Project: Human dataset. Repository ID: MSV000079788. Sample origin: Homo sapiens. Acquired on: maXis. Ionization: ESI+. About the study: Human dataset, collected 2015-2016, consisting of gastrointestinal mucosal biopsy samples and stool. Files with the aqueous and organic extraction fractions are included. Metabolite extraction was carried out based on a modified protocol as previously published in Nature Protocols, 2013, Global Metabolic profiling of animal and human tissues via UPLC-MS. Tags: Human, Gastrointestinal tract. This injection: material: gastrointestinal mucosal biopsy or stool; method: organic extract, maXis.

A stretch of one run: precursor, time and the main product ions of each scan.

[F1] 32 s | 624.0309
393.969:3 413.976:2 455.986:3 475.992:3 477.987:5 540.005:12 558.013:4 622.029:100 624.032:2

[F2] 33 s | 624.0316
393.969:3 455.985:2 475.991:3 477.987:5 540.004:11 558.014:4 622.028:100 624.029:2

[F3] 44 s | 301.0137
107.059:10 108.067:29 130.061:2 158.071:3 159.079:4 160.088:2 169.062:7 170.069:3 184.075:2 185.081:57 186.089:100 187.092:13 204.031:12 206.030:5 219.041:10 221.057:46 222.059:10 223.054:23

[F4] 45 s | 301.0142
107.058:12 108.066:36 110.913:2 130.063:3 133.079:3 158.069:3 159.078:5 160.084:3 169.065:6 170.069:9 184.075:3 185.081:46 186.089:100 187.093:14 204.031:20 205.034:3 206.028:4 219.042:9 221.057:48 222.062:9 223.056:13 223.910:2

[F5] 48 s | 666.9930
267.996:4 299.099:3 315.309:4 353.961:4 361.900:3 397.871:4 455.976:6 475.990:5 477.981:4 496.981:4 503.432:4 506.890:4 520.011:4 539.191:4 540.007:10 591.285:4 595.934:3 602.022:10 622.027:100 623.032:18 624.039:4 647.004:4

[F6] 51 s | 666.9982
181.952:5 228.904:4 229.985:6 254.921:5 265.933:5 273.155:4 278.968:8 303.004:4 371.821:5 374.759:5 375.110:5 465.321:5 509.843:5 540.008:10 558.021:5 588.074:5 602.029:6 614.767:5 622.026:100 622.147:5 623.028:23 648.977:5

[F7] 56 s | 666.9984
193.048:6 203.014:7 360.200:7 362.846:7 370.941:7 375.957:7 379.450:7 391.981:8 475.992:6 491.828:7 509.202:6 540.001:21 598.567:7 602.025:11 603.035:7 622.026:100 623.028:18 624.083:7 640.991:6 649.463:7 656.992:6 667.007:7

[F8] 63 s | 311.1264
96.079:9 114.090:24 152.039:44 159.062:35 170.049:48 171.049:11 176.978:9 186.020:14 188.058:39 198.042:94 198.091:24 199.043:22 203.041:9 206.074:11 216.052:100 217.055:10 234.066:25 272.000:9 281.093:25 282.100:10 299.103:40 309.208:11

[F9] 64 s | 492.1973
152.037:12 170.048:10 172.043:100 188.057:9 190.054:69 191.055:12 208.064:36 209.067:6 265.121:27 266.030:38 267.034:6 283.131:37 284.040:46 284.135:7 285.127:63 286.130:15 301.143:15 302.051:38 303.139:42 379.113:37 380.118:9 397.124:20

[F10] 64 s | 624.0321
331.953:2 393.969:3 413.975:2 455.986:3 475.992:4 477.988:6 540.004:13 558.016:4 622.028:100 624.033:3

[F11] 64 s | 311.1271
96.080:13 114.090:44 142.014:9 150.055:26 152.037:36 159.059:34 170.048:31 185.033:12 186.020:15 188.059:25 190.126:9 198.042:100 198.092:35 199.043:21 204.030:8 206.068:10 216.054:64 234.064:22 281.095:29 284.103:9 297.107:12 299.106:35

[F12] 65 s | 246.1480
94.910:3 96.078:8 96.098:3 114.091:7 130.053:4 133.063:24 136.072:78 142.069:32 144.064:5 151.074:100 152.038:65 152.079:6 153.040:7 153.074:7 160.078:15 162.074:7 170.048:64 171.052:9 188.058:29 189.063:4 199.114:10 206.067:6

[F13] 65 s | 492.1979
152.038:15 170.047:10 172.043:100 173.047:8 188.059:7 190.055:67 191.056:7 208.064:37 265.121:26 266.031:34 267.033:9 283.131:47 284.042:34 284.135:7 285.127:58 286.132:7 301.143:17 302.053:33 303.137:52 379.113:44 380.116:8 397.125:20

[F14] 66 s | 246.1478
96.080:12 114.090:9 115.095:6 120.999:4 133.063:37 134.072:5 136.072:95 142.069:33 144.069:4 151.074:100 152.038:54 152.078:4 153.043:5 156.028:7 160.081:20 170.047:49 171.050:6 188.059:28 189.062:4 199.113:10 206.066:6 222.998:7

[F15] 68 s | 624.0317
393.969:3 415.971:2 455.986:2 475.991:3 477.988:5 540.004:12 558.014:4 622.029:100 624.032:3

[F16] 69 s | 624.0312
393.969:3 413.975:2 455.985:2 475.991:3 477.988:4 540.005:11 558.015:4 622.029:100 624.033:2

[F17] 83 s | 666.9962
141.975:5 204.913:5 214.010:6 227.928:5 337.168:5 388.126:5 389.862:5 395.978:8 397.764:7 426.828:5 464.764:6 475.050:5 477.988:5 540.006:17 541.022:5 541.122:6 602.017:12 622.023:100 622.728:8 623.027:14 624.039:8 629.483:7

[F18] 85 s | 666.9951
158.964:10 168.008:9 278.039:8 376.829:8 393.970:8 395.978:9 398.216:8 431.308:11 456.140:9 457.989:11 464.499:8 476.034:10 477.981:9 480.890:8 481.841:8 558.029:8 602.017:25 622.027:100 622.110:8 623.023:27 625.310:8 657.986:10

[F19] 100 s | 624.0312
393.969:3 413.976:2 415.971:2 455.985:3 475.992:3 477.988:5 540.005:11 558.014:4 622.029:100 624.030:2

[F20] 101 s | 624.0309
393.969:4 413.975:2 455.985:3 475.992:3 477.987:5 540.005:11 558.014:4 622.028:100 624.031:2

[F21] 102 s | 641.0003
173.981:13 307.993:13 331.947:12 355.084:12 373.960:11 393.971:14 394.184:13 412.979:13 457.988:12 475.995:13 517.997:12 519.974:11 540.007:12 541.999:11 562.004:18 582.006:20 582.089:12 583.007:12 599.954:12 602.020:100 602.087:15 615.976:13

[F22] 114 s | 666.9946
155.023:8 191.956:12 264.735:8 287.819:10 343.836:9 403.082:13 411.276:9 475.986:10 492.979:8 515.957:8 519.990:14 528.787:11 584.398:9 585.537:9 608.024:9 621.241:9 622.029:100 622.130:16 623.030:26 648.982:9 655.943:9 656.980:11

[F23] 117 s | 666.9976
152.058:10 202.909:9 341.015:9 380.857:8 387.229:9 395.954:9 409.203:8 410.837:9 412.911:11 413.978:8 415.852:10 418.874:9 421.779:8 457.976:12 475.989:10 477.993:13 520.995:9 540.001:14 558.024:14 582.017:14 622.027:100 623.027:19

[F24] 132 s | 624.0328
393.969:4 413.975:2 455.986:3 475.991:3 477.987:6 540.004:13 558.015:5 622.028:100 624.032:2

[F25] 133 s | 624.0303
393.969:3 413.975:3 455.986:3 475.991:3 477.988:5 540.005:12 558.015:4 622.029:100 624.033:3

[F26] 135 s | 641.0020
54.005:12 100.073:15 133.067:17 145.021:14 229.925:16 284.037:14 287.947:15 304.691:12 328.148:12 334.876:14 392.032:13 425.015:12 447.155:14 460.984:21 527.713:12 537.102:12 584.009:18 602.025:100 603.012:26 604.044:13 631.510:13 641.006:22

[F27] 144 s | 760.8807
169.098:55 213.085:33 240.133:57 241.079:32 241.132:23 259.091:37 337.185:25 342.130:100 360.135:25 408.215:33 413.163:67 431.174:24 444.242:36 479.263:22 541.297:58 545.798:27 599.256:22 602.021:28 612.331:30 670.296:22 677.962:28 695.958:23

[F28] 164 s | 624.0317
331.952:2 393.969:4 413.974:2 415.971:2 455.986:3 475.992:3 477.987:5 540.005:12 558.013:4 622.029:100 624.032:2

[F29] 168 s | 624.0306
393.969:3 455.985:2 475.993:3 477.988:4 540.005:11 558.014:4 622.028:100 624.034:2

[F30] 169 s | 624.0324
393.968:3 413.975:2 415.970:2 455.985:3 475.991:3 477.988:6 540.004:14 558.014:4 622.028:100 624.032:3

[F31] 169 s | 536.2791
104.053:26 120.077:67 147.113:15 171.111:27 181.094:24 197.085:14 206.101:41 207.107:19 230.148:25 233.160:19 248.158:26 251.119:100 252.124:18 264.134:15 279.116:37 282.144:37 349.207:22 360.187:15 428.249:21 446.257:74 447.265:30 466.238:16

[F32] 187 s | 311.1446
109.043:100 113.096:18 156.078:24 166.064:31 184.077:19 220.066:16 221.059:23 227.068:47 228.074:19 233.080:20 234.068:81 235.076:26 235.094:20 240.080:15 242.097:19 247.076:56 250.099:16 262.101:80 263.104:19 293.144:17 295.152:17 295.190:15

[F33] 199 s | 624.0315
393.970:3 413.975:2 455.985:3 475.992:3 477.988:6 540.004:12 558.014:4 622.029:100 624.032:3

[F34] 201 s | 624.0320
331.953:2 393.970:3 455.986:3 475.992:3 477.988:5 540.005:12 558.015:4 622.029:100 624.031:2

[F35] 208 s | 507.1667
105.068:19 133.065:66 134.065:10 145.030:11 189.020:73 190.026:10 207.031:100 225.043:83 226.045:17 227.057:10 243.052:47 282.069:31 296.053:8 300.076:10 310.074:10 313.201:11 339.087:20 357.100:33 358.097:14 361.090:9 375.110:40 376.109:9

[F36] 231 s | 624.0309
331.952:2 393.969:3 413.976:2 415.970:2 455.985:3 475.992:3 477.988:5 540.004:12 558.015:4 622.029:100 624.032:2

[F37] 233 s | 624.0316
331.952:2 393.970:3 415.972:2 455.985:3 475.992:3 477.987:5 540.005:12 558.015:4 622.028:100 624.032:2

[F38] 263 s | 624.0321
331.952:2 351.959:2 393.970:3 455.985:3 475.993:3 477.987:5 540.005:12 558.014:4 622.029:100 624.032:2

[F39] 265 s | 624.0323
393.971:3 455.986:2 475.992:3 477.988:5 540.005:12 558.014:4 622.029:100 624.031:2

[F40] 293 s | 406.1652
131.000:14 133.049:19 145.018:15 148.026:15 163.070:15 175.013:74 183.035:18 184.074:15 220.021:15 227.046:28 228.048:20 234.965:14 235.886:16 284.785:16 297.980:17 331.127:100 331.176:16 332.129:45 335.164:15 339.212:15 341.231:17 348.207:17

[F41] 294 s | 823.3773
136.071:12 198.973:9 255.191:8 309.117:7 314.886:8 320.086:8 371.297:8 409.171:12 410.181:9 419.147:8 437.191:100 438.198:38 438.284:8 457.661:8 468.083:9 488.273:8 516.513:7 570.085:8 602.001:7 641.343:8 678.846:8 730.298:11

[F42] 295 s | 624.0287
393.968:4 413.972:3 415.969:2 455.982:2 475.989:4 477.985:6 540.002:13 558.012:5 622.025:100 624.029:2

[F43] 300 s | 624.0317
393.969:4 413.975:2 455.985:3 475.992:4 477.988:5 540.005:12 558.015:4 622.029:100 624.033:3

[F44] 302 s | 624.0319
393.970:3 413.975:2 455.985:3 475.993:3 477.988:5 540.005:11 558.015:4 622.029:100 624.033:3

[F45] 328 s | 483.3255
86.094:2 97.062:2 104.106:23 105.112:5 124.997:12 163.078:2 164.918:2 166.066:6 170.079:3 180.983:2 184.073:100 185.076:5 186.074:3 258.104:4 293.025:3 299.257:7 300.262:3 337.267:2 339.278:3 380.050:2 465.329:3 483.320:3

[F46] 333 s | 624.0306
331.953:3 393.970:3 415.971:2 455.987:3 475.991:4 477.987:5 540.005:11 558.014:4 622.029:100 624.032:3

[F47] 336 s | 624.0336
393.969:3 455.985:2 475.992:3 477.988:5 540.004:12 558.015:4 622.028:100 624.031:3

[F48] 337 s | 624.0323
331.953:2 393.969:3 413.974:2 455.986:2 475.993:3 477.987:4 540.005:12 558.014:4 622.029:100 624.030:2

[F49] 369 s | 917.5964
198.052:9 216.065:10 266.288:10 284.295:10 308.293:9 309.307:5 339.289:100 340.291:21 419.253:23 420.284:16 438.296:79 439.297:12 462.296:33 463.223:8 463.305:8 480.306:82 481.312:26 482.259:5 482.314:8 483.319:5 705.306:4 782.572:4

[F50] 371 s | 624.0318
331.953:2 393.968:3 455.987:3 475.992:3 477.988:5 540.005:12 558.016:5 622.028:100 624.032:2

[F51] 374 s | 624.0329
393.970:3 415.972:2 455.986:3 475.991:4 477.988:6 540.004:14 558.014:4 622.029:100 624.034:3

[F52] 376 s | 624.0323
331.952:2 351.958:2 393.969:3 455.986:4 475.992:3 477.987:6 540.004:13 558.014:4 622.028:100 624.030:3

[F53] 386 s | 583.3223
95.082:6 98.983:12 109.098:7 111.116:5 137.136:6 152.053:7 155.009:100 155.190:6 156.015:12 157.011:7 168.045:6 184.071:57 185.075:10 240.106:6 243.028:8 267.270:8 297.116:6 317.061:17 341.302:46 342.306:8 351.938:6 558.014:10

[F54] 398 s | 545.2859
98.982:22 106.049:21 120.964:19 136.932:17 154.941:23 184.073:33 189.987:24 195.001:16 207.997:65 341.304:97 342.311:17 354.301:20 376.393:15 443.250:26 459.221:24 461.261:100 462.259:20 477.230:25 487.259:19 487.294:17 495.237:18 496.241:15

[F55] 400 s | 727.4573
139.110:5 163.123:6 171.066:5 184.073:12 245.231:5 337.274:5 339.283:11 341.314:5 354.905:5 364.127:6 419.208:5 422.278:5 508.418:5 540.896:6 581.348:5 583.519:5 585.235:5 615.350:6 622.020:6 650.422:5 713.942:5 727.460:100

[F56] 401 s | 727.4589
135.117:4 137.098:4 163.057:3 184.072:11 185.079:3 213.952:3 227.089:4 261.003:3 278.125:4 288.143:4 299.120:3 337.274:4 339.285:4 367.164:3 419.191:5 437.968:4 478.326:3 545.691:3 603.924:3 611.736:3 642.358:5 727.457:100

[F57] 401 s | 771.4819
98.057:4 104.106:5 149.989:5 166.061:4 184.072:49 184.104:5 249.263:4 249.891:4 305.966:4 339.293:4 339.354:4 341.303:5 404.820:4 433.157:4 436.716:5 536.269:4 575.213:4 617.615:6 622.005:4 629.550:4 717.910:5 771.483:100

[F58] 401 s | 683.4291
140.063:4 142.053:3 184.070:7 191.227:2 199.094:5 227.122:3 279.257:3 280.957:3 310.146:2 332.132:2 345.120:3 353.061:3 420.185:3 425.313:4 445.265:3 482.833:3 509.709:2 583.159:3 622.034:3 623.035:2 649.281:3 683.431:100

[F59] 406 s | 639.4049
124.998:2 133.988:1 135.090:1 147.113:2 166.084:1 170.094:1 184.074:18 186.084:2 264.267:1 268.921:1 310.741:1 327.230:2 328.177:2 335.122:2 341.307:3 350.377:2 443.250:1 477.233:3 602.023:1 610.390:1 637.183:1 639.406:100

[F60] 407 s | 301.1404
104.107:19 112.990:18 118.919:35 124.133:13 128.003:13 135.079:12 136.931:100 138.930:19 154.941:48 162.946:31 164.977:13 174.898:15 180.958:18 184.073:22 192.956:35 196.104:14 198.973:14 210.970:32 228.981:15 282.280:13 292.193:15 301.141:18

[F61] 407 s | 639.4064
72.947:2 148.089:2 184.072:13 185.080:3 199.091:2 201.119:2 203.012:2 234.007:2 242.920:2 267.993:2 284.018:2 301.143:2 307.045:2 328.188:2 332.687:2 378.104:2 462.146:2 476.499:2 511.268:2 583.306:2 622.022:3 639.406:100

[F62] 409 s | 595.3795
71.070:1 96.046:1 96.091:2 104.110:2 184.073:9 200.100:1 271.001:1 280.880:1 284.160:1 291.169:1 301.141:2 302.143:1 317.109:2 319.225:2 321.944:1 342.349:1 347.103:1 364.131:2 506.314:1 543.270:1 559.132:1 595.379:100

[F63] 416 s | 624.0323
184.072:2 393.968:4 413.975:3 455.986:3 475.992:4 477.989:5 540.005:13 558.015:4 622.028:100 624.034:2
